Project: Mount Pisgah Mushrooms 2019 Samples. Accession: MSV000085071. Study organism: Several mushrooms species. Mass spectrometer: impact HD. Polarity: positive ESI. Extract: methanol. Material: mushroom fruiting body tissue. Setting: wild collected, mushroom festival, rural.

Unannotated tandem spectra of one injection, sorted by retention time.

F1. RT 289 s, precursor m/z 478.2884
81.0388 4
95.0562 6
109.0733 5
154.9873 5
263.2217 5
306.2671 20
307.2704 5
337.2631 100
338.2667 25

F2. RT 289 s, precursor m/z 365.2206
107.0587 1
119.0589 1
193.0992 6
195.0793 29
196.0842 2
248.1500 1
333.1924 1
345.1971 2
346.2504 1
363.2058 15
363.2569 2
365.2206 100

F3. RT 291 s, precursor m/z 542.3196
86.0661 5
104.0788 35
146.9580 19
337.2630 12
483.2440 100
484.2474 29
485.2491 5
542.3190 15

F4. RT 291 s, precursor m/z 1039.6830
104.0788 13
184.0530 22
502.3258 5
520.3371 100
521.3401 26
522.3423 5
1039.6815 11

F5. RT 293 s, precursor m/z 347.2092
67.0234 2
95.0564 5
109.0721 3
208.1134 3
220.1140 2
234.1294 2
239.0695 3
249.0646 2
259.0734 2
273.1826 3
301.2074 2
317.1964 3
345.2249 3
347.2093 100

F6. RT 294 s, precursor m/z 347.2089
95.0557 2
107.0559 2
121.0723 2
125.0708 2
135.0932 2
147.0959 3
155.0863 2
163.0900 1
164.1270 1
229.0545 2
247.0695 2
317.1959 3
345.2026 2
347.2092 100

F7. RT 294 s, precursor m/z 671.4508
347.2092 100
348.2124 22
349.2240 21

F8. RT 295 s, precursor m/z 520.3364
104.0790 25
124.9732 6
184.0529 100
185.0568 7
337.2629 6
520.3354 17

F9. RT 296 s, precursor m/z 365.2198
81.0019 16
95.0577 12
105.0421 10
107.0583 15
121.0715 8
133.0758 13
147.0615 9
151.0889 13
171.0967 12
179.1255 8
277.2023 11
363.2025 18
363.2369 11
365.2205 100

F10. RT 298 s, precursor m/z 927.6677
317.1677 9
335.1788 95
336.1822 18
341.1960 17
353.1904 100
354.1938 19
613.4133 6
631.4245 42
632.4279 17
633.4304 4

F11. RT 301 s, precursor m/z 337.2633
79.0220 7
81.0394 10
93.0417 7
95.0570 14
109.0742 13
110.9468 7
119.0573 8
123.0896 8
180.1519 7
206.1348 9
317.1668 51
318.1728 7
335.1775 100
337.2630 14

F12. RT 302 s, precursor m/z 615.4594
301.2014 15
319.2130 100
320.2165 21

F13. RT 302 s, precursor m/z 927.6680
317.1674 38
318.1710 8
335.1790 100
336.1827 19
341.1964 8
353.1904 75
354.1944 14
371.2013 8
595.4028 52
596.4064 21
613.4136 24
614.4173 10
631.4250 23
632.4274 10

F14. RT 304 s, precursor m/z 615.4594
301.2012 16
319.2127 100
320.2161 21

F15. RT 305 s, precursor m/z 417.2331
81.0392 17
91.0230 10
93.0406 16
95.0565 27
98.9557 49
105.0417 10
109.0738 16
119.0593 9
121.0741 10
123.0902 9
133.0745 10
154.9869 100
161.1112 10
263.2242 21

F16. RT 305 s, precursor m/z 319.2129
83.0550 9
109.0369 17
121.0739 6
123.0542 38
135.0539 6
145.0768 6
149.1092 5
179.1216 100
180.1246 5
188.0884 5
206.0983 17
265.1664 21
290.1969 7
319.2117 5

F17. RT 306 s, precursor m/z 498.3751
144.0777 5
236.1327 100
237.1359 12
480.3639 17
481.3671 5
495.3908 4
498.3748 79

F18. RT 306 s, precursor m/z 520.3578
104.0791 7
184.0533 25
417.2903 15
433.2856 100
434.2893 29
435.2917 5
520.3569 19

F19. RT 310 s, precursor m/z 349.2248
107.0594 1
109.0400 1
109.0712 1
161.1100 1
165.0264 1
195.0808 2
206.1688 1
209.0956 5
259.1136 1
347.2072 2
349.2242 100

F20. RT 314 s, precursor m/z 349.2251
109.0737 1
122.0562 3
147.0677 2
149.0832 1
209.0979 5
223.0695 1
233.1846 6
236.1426 2
308.2451 1
329.2474 10
330.2514 1
333.1663 2
347.2594 18
349.2254 100

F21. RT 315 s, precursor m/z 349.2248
122.0570 3
123.0661 2
135.0656 2
147.0692 3
149.0831 3
161.0840 2
209.0964 5
217.1162 2
233.1841 8
301.2519 3
329.2480 16
330.2502 3
347.2588 33
349.2242 100

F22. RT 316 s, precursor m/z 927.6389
333.1643 16
337.1950 39
339.1818 60
351.1735 57
355.2080 29
369.1844 100
370.1913 11
373.2187 18
613.4143 29
627.3961 25
628.3898 11
631.4236 61
632.4304 20
635.4537 17

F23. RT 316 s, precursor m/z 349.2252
122.0562 4
147.0687 4
148.0763 3
149.0835 5
161.0864 3
191.1333 5
217.1132 3
218.1596 3
233.1838 7
301.2515 7
329.2481 22
330.2513 6
347.2582 42
349.2248 100

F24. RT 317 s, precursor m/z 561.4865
81.0388 22
95.0562 17
109.0724 17
151.1255 15
195.1199 18
307.2503 18
319.2115 22
321.2630 20
349.2249 23
419.3821 17
433.3992 21
449.3514 15
559.3914 29
561.4855 100

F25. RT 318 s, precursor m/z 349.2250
95.0560 2
125.0712 3
139.0875 3
155.0823 3
187.1290 2
191.1326 4
209.0953 4
269.1748 3
301.2519 4
329.2461 4
330.2475 3
347.2094 17
347.2545 7
349.2246 100

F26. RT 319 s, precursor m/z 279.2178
79.0223 4
81.0394 9
91.0254 6
93.0407 10
95.0563 12
107.0575 4
121.0017 9
121.0740 4
147.0935 5
148.9998 100
150.0016 5
277.2008 5

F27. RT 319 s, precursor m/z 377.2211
107.0593 1
128.9927 4
138.9786 1
156.9939 1
236.1346 1
317.1949 2
319.2131 1
339.1819 2
341.1949 1
345.1982 3
346.2011 1
347.2085 2
353.1905 3
377.2204 100

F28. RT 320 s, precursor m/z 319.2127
83.0533 1
97.0346 2
107.0649 2
123.0554 2
133.0746 2
177.0320 3
177.0677 2
283.0216 2
301.1661 2
317.1963 20
319.2129 100

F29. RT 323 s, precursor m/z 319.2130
188.1254 12
192.1207 10
202.1374 19
204.1184 11
206.0959 13
218.0994 17
244.1889 16
245.1923 9
246.1340 29
248.1164 8
260.1832 14
288.1861 11
290.2039 18
319.2123 100

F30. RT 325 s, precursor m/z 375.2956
157.0775 27
195.0971 20
209.1129 34
210.1203 11
211.1297 13
221.1137 16
223.1301 29
234.1227 12
235.1300 43
236.1359 11
249.1486 69
250.1548 61
251.1620 35
375.2954 100

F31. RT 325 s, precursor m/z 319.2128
147.0925 16
152.0480 76
177.0955 17
178.1027 21
192.1180 18
202.1409 26
208.1135 70
218.0999 30
220.1136 21
244.1912 33
246.1319 34
260.1838 51
290.1939 27
319.2136 100

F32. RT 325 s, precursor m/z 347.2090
107.0577 2
109.0738 2
133.0735 2
165.1057 2
179.1302 2
233.0659 2
345.2359 2
347.2090 100

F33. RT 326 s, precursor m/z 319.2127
188.1219 5
194.0998 7
202.1402 6
203.1452 5
208.1145 6
218.1007 7
222.0944 8
246.1339 11
260.1857 7
261.1893 6
288.1809 7
290.2002 11
291.2019 6
319.2126 100

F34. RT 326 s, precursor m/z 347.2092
81.0381 12
93.0405 7
109.0737 10
159.0952 6
223.0778 6
229.0567 5
329.2444 7
345.1960 6
347.2088 100

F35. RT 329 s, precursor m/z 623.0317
289.9297 6
331.9427 7
351.9488 9
352.9311 4
393.9634 18
413.9699 13
415.9652 12
455.9814 16
475.9902 18
477.9853 35
540.0035 84
541.0054 11
558.0139 26
623.0314 100

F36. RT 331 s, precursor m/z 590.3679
128.0452 6
155.0828 22
204.1194 78
205.1204 12
236.1484 47
237.1514 9
277.2012 7
340.2158 10
358.2284 22
418.2527 9
436.2625 28
437.2647 9
572.3559 6
590.3668 100

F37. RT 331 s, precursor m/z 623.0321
277.2021 5
331.9423 9
351.9518 5
393.9627 13
413.9691 12
415.9635 11
455.9808 16
457.9752 5
475.9887 19
477.9845 27
540.0038 72
541.0054 9
558.0143 25
623.0314 100

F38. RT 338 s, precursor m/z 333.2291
120.0526 10
149.0735 6
159.1345 6
178.0941 5
205.0590 5
220.1145 6
229.1454 5
271.1889 6
274.0766 5
292.0835 8
319.1761 7
331.1437 16
331.2052 6
333.2286 100

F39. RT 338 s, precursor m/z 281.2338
67.0219 14
79.0232 10
81.0392 71
83.0548 15
93.0400 18
95.0558 100
96.0593 9
105.0428 9
107.0579 11
109.0736 53
123.0903 18
135.0922 11
147.0924 11
245.2082 8

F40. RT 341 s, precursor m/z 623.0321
289.9313 5
331.9439 8
351.9493 7
393.9624 17
413.9694 12
415.9683 10
455.9824 19
475.9876 19
477.9857 35
540.0040 84
541.0062 11
558.0142 26
623.0323 100

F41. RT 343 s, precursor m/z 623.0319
331.9427 8
333.1644 17
351.1750 31
369.1858 32
393.9632 18
413.9727 12
415.9653 9
455.9816 20
475.9894 20
477.9851 37
540.0031 91
541.0062 10
558.0153 28
623.0312 100

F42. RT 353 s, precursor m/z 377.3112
107.0574 6
121.0754 5
142.0530 10
149.1079 11
157.0779 100
158.0813 15
159.0938 48
160.0965 8
171.0953 9
237.1481 5
251.1640 7
252.1709 6
253.1786 6
377.3111 61

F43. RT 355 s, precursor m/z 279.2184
67.0218 23
81.0390 92
91.0243 25
93.0402 21
95.0564 100
107.0583 22
109.0733 33
119.0572 13
123.0889 18
131.0621 21
133.0782 12
135.0908 17
145.0778 15
147.0936 15

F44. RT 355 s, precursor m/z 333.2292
331.2135 14
333.2298 100

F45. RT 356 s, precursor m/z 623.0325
277.2034 5
289.9304 6
331.9436 8
351.9532 8
393.9621 17
413.9686 8
415.9661 9
455.9823 17
475.9911 14
477.9851 29
540.0040 75
541.0039 6
558.0132 23
623.0315 100

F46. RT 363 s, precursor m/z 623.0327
289.9290 6
331.9428 8
351.9489 7
393.9605 22
413.9683 11
415.9646 12
455.9807 20
457.9762 5
475.9896 20
477.9850 31
540.0038 92
541.0063 8
558.0143 29
623.0315 100

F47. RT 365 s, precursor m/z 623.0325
277.2001 6
289.9295 7
331.9424 9
351.9503 9
393.9622 19
413.9680 13
415.9668 12
455.9835 19
475.9886 19
477.9847 37
540.0027 90
541.0085 9
558.0153 28
623.0305 100

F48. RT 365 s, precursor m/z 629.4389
191.0830 16
195.0786 14
247.1147 45
277.1273 19
317.2004 12
319.2110 17
333.1946 19
335.2104 36
336.2083 11
351.2036 14
353.2169 11
613.4411 11
627.4286 17
629.4391 100

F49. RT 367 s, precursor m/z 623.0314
277.2010 5
279.2177 5
331.9417 7
351.9517 5
393.9610 16
413.9712 8
415.9637 8
455.9811 10
475.9885 17
477.9848 27
540.0031 73
541.0026 9
558.0153 21
623.0318 100

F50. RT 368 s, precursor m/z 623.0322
277.1998 7
289.9326 7
331.9420 10
351.9516 7
393.9629 21
413.9716 14
415.9666 14
455.9826 18
475.9901 19
477.9834 35
540.0040 97
541.0054 9
558.0162 32
623.0314 100

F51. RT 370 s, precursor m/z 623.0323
289.9294 5
331.9438 12
351.9500 8
393.9626 19
413.9675 13
415.9661 11
455.9824 14
457.9771 5
475.9894 14
477.9858 30
540.0039 88
541.0074 7
558.0150 29
623.0315 100

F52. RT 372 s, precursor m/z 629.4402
195.0806 18
247.1154 15
277.1253 32
277.2037 9
278.1285 10
301.2020 10
317.1969 17
333.1891 11
335.2061 28
351.1974 15
353.2197 34
354.2234 14
627.4215 23
629.4389 100

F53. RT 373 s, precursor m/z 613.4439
299.1848 5
317.1971 47
318.2012 10
319.2122 10
335.2085 100
336.2117 18
613.4441 20

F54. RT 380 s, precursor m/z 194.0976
77.0062 5
79.0247 10
103.0261 9
105.0413 100
106.0474 8
107.0215 16
134.0711 5
135.0163 8

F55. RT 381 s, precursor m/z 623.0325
289.9296 9
331.9431 10
351.9479 8
393.9616 22
413.9705 12
415.9643 13
455.9825 22
457.9802 8
475.9879 20
477.9858 39
540.0039 100
541.0056 12
558.0165 28
623.0317 94

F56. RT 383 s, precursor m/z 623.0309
289.9281 8
331.9434 10
351.9524 5
353.9460 5
393.9613 17
413.9735 11
415.9642 13
455.9837 15
475.9880 18
477.9839 31
540.0036 93
541.0052 12
558.0156 29
623.0312 100

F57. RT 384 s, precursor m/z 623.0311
289.9294 6
331.9406 9
351.9517 6
393.9651 19
413.9712 9
415.9657 10
455.9803 13
475.9879 15
477.9850 33
478.9820 5
540.0026 83
541.0062 11
558.0146 28
623.0317 100

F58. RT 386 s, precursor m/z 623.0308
289.9310 6
331.9427 9
351.9516 6
393.9612 20
413.9733 10
415.9640 11
455.9803 14
457.9786 8
475.9888 20
477.9840 36
540.0036 86
541.0100 11
558.0129 33
623.0317 100

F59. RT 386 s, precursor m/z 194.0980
77.0097 8
81.0401 5
103.0273 11
105.0419 100
106.0452 6
107.0204 5
135.0193 12
148.0874 5

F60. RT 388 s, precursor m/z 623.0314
289.9284 6
331.9441 11
351.9506 5
353.9425 5
393.9619 16
413.9689 12
415.9637 12
455.9817 20
475.9897 15
477.9834 32
540.0023 77
541.0086 9
558.0135 23
623.0317 100

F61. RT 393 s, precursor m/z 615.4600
123.0135 7
317.1984 7
319.2125 7
335.2072 57
336.2151 11
338.2130 6
355.0632 14
356.0619 6
357.0632 10
501.1856 7
540.0040 6
613.3333 7
613.4431 6
615.4598 100

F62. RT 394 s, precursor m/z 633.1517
133.0631 2
223.0488 3
225.0415 3
227.0245 2
281.0413 2
286.9960 2
291.2195 2
299.0521 3
301.0461 3
355.0659 2
357.0605 8
357.1921 2
358.0552 4
633.1497 100

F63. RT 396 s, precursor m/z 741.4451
137.1097 5
142.9255 6
162.0305 4
461.2003 30
462.2011 10
599.4991 25
600.5048 9
601.5002 9
657.5212 5
737.6080 5
738.6083 12
739.4699 7
739.6216 5
741.4462 100

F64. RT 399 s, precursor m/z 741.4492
109.0739 7
124.9114 10
142.9232 11
184.0545 8
263.2194 8
461.1976 50
462.2009 11
476.3846 7
599.5027 24
600.5091 16
603.5389 7
738.6242 9
739.6047 6
741.4462 100

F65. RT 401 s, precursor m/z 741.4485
109.0758 6
142.9248 8
176.0453 7
365.0967 6
461.1979 40
462.1984 22
599.5028 23
600.5074 18
601.5241 7
603.5377 9
622.0166 5
737.6262 6
738.6199 16
741.4487 100

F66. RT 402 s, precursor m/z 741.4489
124.9108 7
125.1059 5
461.1967 42
462.1974 7
599.5016 26
600.5095 11
601.5128 6
603.5294 5
622.0258 6
639.5094 5
738.4927 6
738.6087 10
739.6207 5
741.4458 100

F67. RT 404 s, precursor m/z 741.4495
124.9100 10
142.9211 9
413.2623 6
461.1998 55
462.2022 9
475.3813 6
599.5060 31
600.5084 11
602.5083 6
603.5415 7
622.0220 6
737.6116 6
738.6162 12
741.4465 100

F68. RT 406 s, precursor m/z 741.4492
184.0494 4
236.1298 4
263.2198 8
461.2000 43
462.2036 6
599.5024 23
600.5032 6
603.5380 4
604.5405 5
737.6253 6
738.4666 4
738.5125 4
738.6143 11
741.4490 100

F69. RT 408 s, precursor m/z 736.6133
184.0502 7
236.1341 15
456.3722 6
461.1956 23
474.3769 30
498.3727 17
499.3716 7
575.5098 9
576.5196 7
599.5074 14
600.5009 6
733.5479 11
734.5560 11
736.6101 100

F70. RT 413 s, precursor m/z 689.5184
120.9407 5
176.0419 5
197.0611 6
274.9102 4
365.0925 7
377.8978 4
549.4835 9
573.4858 6
575.5013 11
576.5067 6
686.4429 10
689.5195 100

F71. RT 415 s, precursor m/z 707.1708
149.0233 2
284.9984 1
286.9896 1
299.0477 2
300.0505 2
355.0608 3
356.0562 1
357.0550 3
358.0514 2
360.0139 2
361.0118 3
551.3293 2
622.0385 1
707.1697 100

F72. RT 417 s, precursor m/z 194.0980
77.0073 7
79.0233 15
103.0256 19
105.0418 100
106.0469 5
107.0223 6
135.0183 11

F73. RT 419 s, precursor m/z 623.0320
311.9347 5
329.9475 6
331.9423 7
351.9502 9
393.9635 20
413.9705 8
455.9829 14
457.9748 7
475.9892 14
477.9849 36
540.0042 89
541.0095 7
558.0140 22
623.0312 100

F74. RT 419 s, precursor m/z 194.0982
79.0235 12
95.0190 5
103.0249 19
104.0283 5
105.0417 100
106.0469 8
107.0227 4
132.0566 4
134.0695 7
135.0211 6

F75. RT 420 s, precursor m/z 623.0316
331.9456 8
351.9482 8
353.9451 5
393.9619 16
413.9674 10
415.9652 8
455.9796 12
457.9822 4
475.9894 18
477.9861 26
540.0031 75
541.0046 8
558.0133 23
623.0317 100

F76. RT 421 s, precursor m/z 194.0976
77.0067 9
79.0224 15
103.0260 26
105.0421 100
106.0447 12
107.0305 6
194.0961 4

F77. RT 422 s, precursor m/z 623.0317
331.9434 6
373.9535 5
393.9640 14
395.9611 5
413.9672 10
415.9634 9
455.9831 15
457.9798 5
475.9898 16
477.9846 33
540.0037 83
541.0054 8
558.0177 24
623.0317 100

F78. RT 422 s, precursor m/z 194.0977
77.0070 5
79.0224 14
80.0195 6
103.0255 17
105.0416 100
106.0454 17
107.0214 8
135.0215 8

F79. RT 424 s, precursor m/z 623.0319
289.9270 5
331.9445 10
351.9518 10
393.9641 18
413.9763 11
415.9677 12
455.9832 16
457.9769 5
475.9903 19
477.9859 36
540.0028 87
541.0093 8
558.0156 24
623.0321 100

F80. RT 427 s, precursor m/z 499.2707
105.0382 6
184.8657 7
251.1099 7
265.1289 4
497.2742 7
497.3807 11
499.2698 100

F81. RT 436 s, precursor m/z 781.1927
184.0504 10
223.0442 3
282.0357 2
284.9950 2
299.0457 4
355.0553 5
356.0613 4
357.0631 5
361.0181 3
437.1773 2
599.4938 2
777.5786 4
778.5773 3
781.1931 100

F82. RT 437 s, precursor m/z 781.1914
184.0533 11
225.0445 2
286.9963 2
299.0532 3
300.0492 2
355.0597 5
356.0645 3
357.0625 4
358.0531 2
359.0172 3
371.0938 2
429.0867 2
778.5740 2
781.1926 100

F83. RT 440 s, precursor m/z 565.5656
281.2824 23
282.2660 87
283.2692 21
299.2917 23
300.2972 4
309.3138 19
310.2997 100
311.3030 22
327.3276 21
328.3294 6
565.5631 9

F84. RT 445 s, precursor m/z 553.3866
80.9185 4
176.0450 10
184.8696 5
263.1773 4
312.1780 6
313.1691 100
314.1721 9
550.6272 64
551.3514 65
551.6329 27
553.3831 39

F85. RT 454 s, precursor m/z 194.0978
77.0072 7
79.0225 14
103.0257 23
105.0161 9
105.0415 100
106.0465 6
107.0207 5
134.0712 5
135.0217 6

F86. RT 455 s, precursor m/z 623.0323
204.9519 6
289.9312 6
331.9418 8
393.9617 22
413.9678 10
415.9679 11
455.9834 18
475.9876 16
477.9847 30
478.9828 7
540.0025 89
541.0076 8
558.0162 26
623.0325 100

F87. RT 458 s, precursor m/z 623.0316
290.9153 7
331.9429 9
393.9634 10
413.9699 9
415.9699 8
455.9793 13
457.9786 5
475.9904 12
477.9855 31
540.0021 86
541.0070 8
558.0203 25
621.4019 6
623.0313 100

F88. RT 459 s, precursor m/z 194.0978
77.0053 5
79.0228 15
91.0231 5
95.0214 4
103.0257 23
105.0413 100
106.0460 9
135.0185 5

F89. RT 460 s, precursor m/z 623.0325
184.9564 8
289.9275 9
331.9454 8
393.9642 25
413.9708 8
415.9695 7
455.9856 21
475.9853 15
477.9860 35
540.0030 84
541.0043 13
558.0146 29
621.4261 7
623.0314 100

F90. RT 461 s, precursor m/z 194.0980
77.0067 11
79.0218 13
103.0260 16
105.0168 9
105.0417 100
106.0444 6

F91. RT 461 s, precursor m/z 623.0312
351.9510 6
353.9434 10
393.9625 17
413.9706 13
415.9690 11
455.9786 17
475.9870 20
477.9820 29
540.0016 100
541.0110 11
558.0190 31
559.0286 6
621.3973 6
623.0324 89
